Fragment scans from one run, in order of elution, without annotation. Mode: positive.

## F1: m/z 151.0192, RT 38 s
66.0181 294
68.9821 999
69.9823 76
70.9800 72
82.0137 120
86.9925 160
96.9875 90
110.0081 447
111.0100 89
128.0214 130

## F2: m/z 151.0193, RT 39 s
66.0191 301
68.9817 999
69.9830 134
70.9777 130
82.0124 222
86.9931 238
96.9888 93
110.0089 553
112.0060 88
128.0205 167

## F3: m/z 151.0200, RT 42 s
66.0186 423
68.9815 999
69.9836 99
70.9800 112
82.0140 181
86.9912 198
96.9876 125
110.0079 513
111.0089 89
128.0178 199

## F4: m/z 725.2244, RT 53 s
123.0440 103
147.0458 55
163.0584 71
165.0549 635
183.0656 999
184.0691 90
201.0765 114
267.0883 83
309.0923 65
327.1078 55

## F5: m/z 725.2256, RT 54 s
119.0468 44
123.0447 87
147.0428 49
163.0604 52
165.0554 533
166.0577 79
183.0659 999
184.0733 97
201.0760 89
267.0854 111

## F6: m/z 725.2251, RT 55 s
123.0422 95
137.0628 47
163.0723 49
165.0562 570
183.0649 999
184.0736 70
201.0790 87
267.0866 104
309.0980 81
345.1194 55

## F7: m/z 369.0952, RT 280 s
145.0284 225
146.0264 42
177.0551 999
178.0619 102

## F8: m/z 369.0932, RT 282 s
137.0509 21
145.0292 189
146.0324 26
169.9615 20
177.0546 999
178.0588 159
298.0383 23

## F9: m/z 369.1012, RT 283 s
89.0556 23
117.0326 29
117.0561 26
145.0300 185
149.0582 30
176.8605 23
177.0557 999
178.0599 125
195.0626 22
278.9805 23

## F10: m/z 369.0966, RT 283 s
117.0336 54
131.0450 17
145.0272 179
146.0334 21
149.0574 24
152.0453 18
177.0546 999
178.0585 134
195.0695 32

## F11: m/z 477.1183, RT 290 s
97.0294 95
123.0387 42
153.0588 47
163.0388 999
164.0423 154
181.0483 67
231.0883 60
279.0909 55
325.0882 131

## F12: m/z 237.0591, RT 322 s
117.0705 284
145.0633 999
147.0760 89
163.0793 191
165.0532 82
173.0585 283
181.0464 122
191.0690 740
201.0517 127
219.0656 105

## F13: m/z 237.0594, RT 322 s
117.0691 252
121.0649 138
145.0640 942
147.0777 230
163.0743 395
165.0532 132
173.0593 449
191.0701 999
192.0777 108
201.0558 177

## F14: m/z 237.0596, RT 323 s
117.0699 346
137.0648 107
145.0648 999
146.0690 137
147.0790 133
163.0763 353
173.0583 358
191.0708 998
193.0487 131
201.0542 359

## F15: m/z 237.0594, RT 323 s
117.0695 252
137.0553 135
145.0647 803
146.0685 132
163.0771 376
165.0550 104
173.0616 235
191.0695 999
192.0737 130
201.0543 231

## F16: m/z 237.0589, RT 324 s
117.0695 185
145.0645 999
147.0777 117
149.0582 121
163.0762 331
165.0509 101
173.0614 227
191.0699 822
192.0730 122
201.0555 203

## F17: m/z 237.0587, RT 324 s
117.0687 403
121.0644 156
145.0660 833
147.0784 112
149.0579 120
163.0751 392
173.0595 340
191.0704 999
192.0731 169
201.0576 297

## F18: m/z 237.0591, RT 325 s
117.0692 316
145.0649 830
163.0746 385
165.0559 99
173.0587 339
191.0702 999
193.0483 95
193.0825 100
201.0535 256
219.0679 96

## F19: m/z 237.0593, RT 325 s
117.0687 286
121.0633 108
145.0637 999
146.0704 96
147.0789 93
163.0750 377
173.0590 313
191.0696 953
192.0722 134
201.0532 307

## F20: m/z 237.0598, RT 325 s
117.0700 455
145.0652 837
147.0812 119
163.0739 517
173.0603 363
191.0700 999
192.0733 128
193.0477 107
201.0567 161
219.0673 105

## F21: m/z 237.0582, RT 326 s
117.0698 290
121.0642 94
145.0661 829
146.0659 121
149.0601 101
163.0758 292
173.0591 279
191.0694 999
193.0484 122
201.0564 162

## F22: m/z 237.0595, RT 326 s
117.0698 343
121.0651 142
145.0654 876
147.0812 111
163.0759 336
173.0614 324
191.0707 999
192.0710 138
193.0489 98
201.0580 288

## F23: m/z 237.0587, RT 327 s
117.0700 376
145.0649 871
147.0833 126
149.0580 168
163.0754 407
165.0522 117
173.0601 259
191.0709 999
201.0529 234
219.0654 161

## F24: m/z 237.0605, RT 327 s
117.0697 310
121.0641 103
145.0639 999
147.0779 102
163.0760 418
173.0602 349
191.0723 725
193.0498 127
201.0538 332
219.0695 95

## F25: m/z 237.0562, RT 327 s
117.0698 390
119.0834 106
121.0640 138
145.0647 933
147.0809 148
163.0768 441
173.0634 259
191.0704 999
193.0489 107
201.0554 300

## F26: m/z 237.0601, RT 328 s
117.0692 300
145.0644 999
146.0684 119
163.0756 465
173.0629 260
191.0701 775
192.0765 101
193.0472 109
201.0528 227
219.0682 117

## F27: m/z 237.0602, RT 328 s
117.0717 311
121.0638 173
145.0655 966
147.0792 169
163.0753 357
165.0525 137
173.0606 268
191.0706 999
193.0467 121
201.0554 252

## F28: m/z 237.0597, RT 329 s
117.0698 362
121.0658 161
145.0645 999
146.0679 143
163.0739 464
165.0554 109
173.0604 306
191.0708 988
201.0519 327
219.0654 113

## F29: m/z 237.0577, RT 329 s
117.0699 220
121.0669 104
145.0633 789
149.0607 100
163.0743 450
173.0602 230
191.0697 999
192.0756 121
201.0527 226
219.0658 93

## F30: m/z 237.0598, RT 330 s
117.0715 235
145.0653 999
147.0822 128
163.0744 391
165.0542 114
173.0596 251
191.0690 842
192.0741 145
201.0540 251
219.0676 122

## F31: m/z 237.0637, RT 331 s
117.0694 339
145.0645 999
147.0794 131
163.0742 446
173.0584 290
191.0722 876
192.0748 108
193.0484 104
201.0533 284
219.0645 113

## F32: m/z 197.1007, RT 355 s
79.0543 153
91.0537 659
93.0712 266
105.0693 596
107.0864 907
109.1012 195
119.0863 146
133.0999 999
161.1000 233
179.1059 262

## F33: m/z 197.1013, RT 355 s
79.0576 154
81.0696 145
91.0535 724
93.0701 360
105.0693 612
107.0860 834
133.1003 999
135.1155 293
161.0944 320
179.1052 370

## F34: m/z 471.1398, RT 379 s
71.0484 215
72.0631 55
85.0286 237
101.0714 53
163.0395 999
164.0423 211
164.0834 75
325.0894 131

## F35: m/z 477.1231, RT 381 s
97.0312 61
127.0464 33
135.0438 45
153.0547 81
163.0390 999
164.0461 101
181.0532 37
307.0797 60
325.0981 112
326.0999 31

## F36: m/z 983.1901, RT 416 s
477.1083 534
478.1150 222
479.1009 64
507.1190 999
507.2634 80
508.1281 239
836.6267 55

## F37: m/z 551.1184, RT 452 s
153.0206 237
178.0524 45
205.0927 38
231.0561 40
303.0871 999
304.0966 142
327.1557 47

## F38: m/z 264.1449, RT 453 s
83.0500 999
84.0547 68
120.0831 183
121.0823 78
148.0722 172
159.1226 55
171.1253 70
200.1400 63

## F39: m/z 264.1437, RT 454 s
83.0496 999
84.0527 134
93.0656 80
105.0761 44
120.0791 103
148.0723 158
164.1059 85

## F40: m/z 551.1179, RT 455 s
85.0264 50
97.0305 34
127.0368 39
151.0778 28
153.0193 258
193.0883 28
303.0868 999
304.0907 250

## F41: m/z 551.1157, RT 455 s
69.0337 30
109.0269 37
127.0396 35
153.0173 255
154.0212 44
195.0786 39
237.0506 30
303.0869 999
304.0895 223
401.0697 30

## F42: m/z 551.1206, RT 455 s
73.0251 26
151.0828 27
153.0193 407
285.0875 26
301.0691 27
303.0840 999
304.0889 244
305.0844 39
342.7081 30
401.0712 50

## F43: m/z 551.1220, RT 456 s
85.0296 63
105.0196 25
153.0176 252
179.0325 34
303.0864 999
304.0890 143
491.6746 30

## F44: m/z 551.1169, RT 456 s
127.0371 39
145.0536 33
153.0194 212
177.0545 49
303.0864 999
304.0910 236
304.1502 73

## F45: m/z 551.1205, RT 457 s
127.0379 49
153.0192 401
154.0170 86
163.0360 43
204.2226 58
289.1484 47
303.0872 999
304.0894 195
305.1010 52
475.1255 46

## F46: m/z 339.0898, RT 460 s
97.0266 54
99.0422 51
145.0285 262
177.0544 999
178.0559 126
257.1119 40

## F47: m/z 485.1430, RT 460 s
71.0489 240
85.0279 521
129.0525 190
147.0682 132
177.0542 999
178.0552 116
195.0777 63
339.1057 188
339.1691 62
340.1265 105

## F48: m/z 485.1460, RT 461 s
71.0484 296
85.0299 343
97.0303 48
129.0536 164
177.0554 999
178.0578 113
179.0703 74
195.0601 53
287.0755 63
339.1102 143

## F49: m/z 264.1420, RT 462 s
81.0676 84
82.0285 83
83.0489 999
108.0532 95
124.0760 237
148.0768 253
164.1093 93
166.0850 475
167.0921 83
190.0898 62

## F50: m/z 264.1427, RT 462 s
81.0706 70
82.0304 127
83.0496 999
84.0487 67
108.0450 69
124.0750 251
148.0756 335
162.0948 101
164.1090 101
166.0863 436

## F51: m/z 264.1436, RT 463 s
81.0685 90
82.0261 123
83.0484 999
108.0457 76
124.0755 276
138.0942 59
148.0764 242
162.0917 66
164.1140 70
166.0874 273

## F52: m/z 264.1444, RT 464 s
62.8835 61
79.0562 60
81.0677 115
82.0282 83
83.0497 999
124.0759 211
138.0897 68
148.0747 283
164.1049 119
166.0857 394

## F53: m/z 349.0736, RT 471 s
137.0606 107
157.0644 113
163.0393 121
175.0712 83
177.0874 91
189.0910 63
198.0132 227
213.0402 999
214.0453 94
229.1219 213

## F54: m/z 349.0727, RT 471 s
137.0596 65
157.0666 50
163.0399 93
163.0683 57
177.0912 45
189.0919 40
198.0169 155
213.0404 999
214.0433 100
229.1252 119

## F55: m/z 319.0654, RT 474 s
135.0407 52
136.0502 51
140.0051 72
145.0283 65
163.0369 374
164.0471 51
168.0048 205
169.0101 59
183.0290 999
184.0376 197

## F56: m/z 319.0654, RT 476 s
145.0279 37
146.0309 27
159.1159 50
163.0363 226
168.0059 197
169.0088 49
183.0291 999
184.0356 38
191.1214 25
226.0986 23

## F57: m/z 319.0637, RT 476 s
139.0329 30
145.0344 27
163.0407 213
164.0404 28
168.0043 303
183.0300 999
184.0340 62
229.1640 33

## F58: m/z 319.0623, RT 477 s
113.0244 39
135.0425 57
163.0390 261
164.0558 29
168.0067 232
183.0290 999
184.0338 66
304.0537 33

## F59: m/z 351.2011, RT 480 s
137.0578 293
157.0641 348
171.0828 169
175.0752 344
177.0893 460
189.0921 279
211.1125 169
229.1209 999
230.1255 221
231.1375 171

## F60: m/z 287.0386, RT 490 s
153.0168 341
169.1006 196
187.0722 470
213.0862 251
225.1295 270
241.1178 447
243.1348 999
253.1291 419
262.1660 243

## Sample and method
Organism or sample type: Eremophila duttonii
Instrument: micrOTOF-Q II
Study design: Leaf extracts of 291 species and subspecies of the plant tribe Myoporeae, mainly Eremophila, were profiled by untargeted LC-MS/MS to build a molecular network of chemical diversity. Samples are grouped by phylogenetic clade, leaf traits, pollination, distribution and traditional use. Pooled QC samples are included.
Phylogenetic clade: h
Material: leaf extract
Setting: eremean
Project: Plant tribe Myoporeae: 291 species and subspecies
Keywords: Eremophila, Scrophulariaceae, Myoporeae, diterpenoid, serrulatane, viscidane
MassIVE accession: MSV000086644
